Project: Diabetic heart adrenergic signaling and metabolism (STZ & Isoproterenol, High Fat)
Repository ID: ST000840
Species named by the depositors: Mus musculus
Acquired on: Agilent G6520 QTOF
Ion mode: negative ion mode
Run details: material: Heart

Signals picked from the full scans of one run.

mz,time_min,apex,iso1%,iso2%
390.135,11.55,8.3e2,-,-
419.214,11.55,7.1e2,-,-
317.097,11.57,1.2e3,-,-
331.107,11.57,1.2e3,-,-
195.031,11.57,8.0e2,-,-
177.042,11.59,9.2e2,-,-
120.039,11.59,7.5e2,-,-
346.093,11.60,1.0e3,-,-
505.266,11.62,8.2e2,-,-
432.266,11.64,9.4e2,-,-
520.111,11.64,7.4e2,-,-
326.029,11.65,1.1e3,-,-
699.364,11.65,7.0e2,-,-
285.101,11.67,1.0e3,-,-
421.225,11.67,9.1e2,-,-
391.287,11.70,1.2e3,-,-
529.285,11.70,1.1e3,-,-
196.905,11.70,1.0e3,-,-
491.270,11.70,7.0e2,-,-
517.273,11.72,1.0e3,-,-
635.354,11.72,9.2e2,-,-
195.037,11.72,8.1e2,-,-
531.285,11.72,8.1e2,-,-
415.174,11.72,7.8e2,-,-
527.279,11.72,7.0e2,-,-
132.868,11.74,1.0e3,-,-
513.290,11.74,9.4e2,-,-
138.940,11.74,9.4e2,-,-
473.275,11.74,8.3e2,-,-
176.983,11.75,9.9e2,-,-
271.099,11.75,9.2e2,-,-
617.349,11.75,8.8e2,-,-
326.032,11.77,1.2e3,-,-
341.034,11.77,8.9e2,-,-
635.348,11.79,9.5e2,-,-
261.060,11.79,9.2e2,-,-
390.127,11.79,8.4e2,-,-
268.906,11.79,7.3e2,-,-
470.257,11.80,1.4e3,-,-
232.996,11.80,1.4e3,-,-
289.068,11.80,1.1e3,-,-
174.062,11.80,9.8e2,-,-
389.126,11.80,9.6e2,-,-
434.296,11.80,7.2e2,-,-
174.955,11.82,1.3e3,-,-
503.270,11.82,1.2e3,-,-
248.048,11.82,8.9e2,-,-
416.268,11.82,8.2e2,-,-
332.105,11.82,7.2e2,-,-
488.272,11.84,1.1e3,-,-
346.095,11.84,1.1e3,-,-
263.008,11.84,9.7e2,-,-
472.251,11.85,1.1e3,-,-
807.997,11.85,1.1e3,-,-
520.118,11.85,7.5e2,-,-
372.131,11.85,6.9e2,-,-
360.143,11.87,8.5e2,-,-
361.186,11.87,6.9e2,-,-
486.252,11.89,9.7e2,-,-
192.071,11.89,9.2e2,-,-
434.292,11.89,8.0e2,-,-
938.994,11.89,7.8e2,-,-
250.985,11.90,1.2e3,-,-
444.238,11.90,9.4e2,-,-
291.101,11.90,8.5e2,-,-
138.942,11.90,6.9e2,-,-
331.103,11.92,1.3e3,-,-
329.094,11.92,1.3e3,-,-
198.957,11.92,8.9e2,-,-
521.110,11.92,8.9e2,-,-
673.366,11.92,8.8e2,-,-
195.908,11.92,7.5e2,-,-
196.996,11.92,7.4e2,-,-
459.305,11.94,1.0e3,-,-
463.274,11.94,9.3e2,-,-
402.142,11.95,1.1e3,-,-
257.822,11.95,8.4e2,-,-
219.847,11.97,8.6e2,-,-
390.254,11.97,8.2e2,-,-
341.038,11.97,7.3e2,-,-
637.350,11.97,7.2e2,-,-
172.832,11.99,1.1e3,-,-
581.368,11.99,1.1e3,-,-
435.279,11.99,8.1e2,-,-
195.032,11.99,7.5e2,-,-
415.179,11.99,7.4e2,-,-
255.823,12.00,1.1e3,-,-
333.109,12.00,7.9e2,-,-
504.284,12.00,7.2e2,-,-
253.011,12.02,8.6e2,-,-
177.033,12.02,7.5e2,-,-
120.039,12.02,7.4e2,-,-
444.230,12.04,1.0e3,-,-
486.258,12.04,9.2e2,-,-
416.270,12.04,9.1e2,-,-
331.268,12.04,8.6e2,-,-
444.138,12.04,7.8e2,-,-
473.280,12.05,1.2e3,-,-
275.107,12.05,1.0e3,-,-
195.034,12.05,8.3e2,-,-
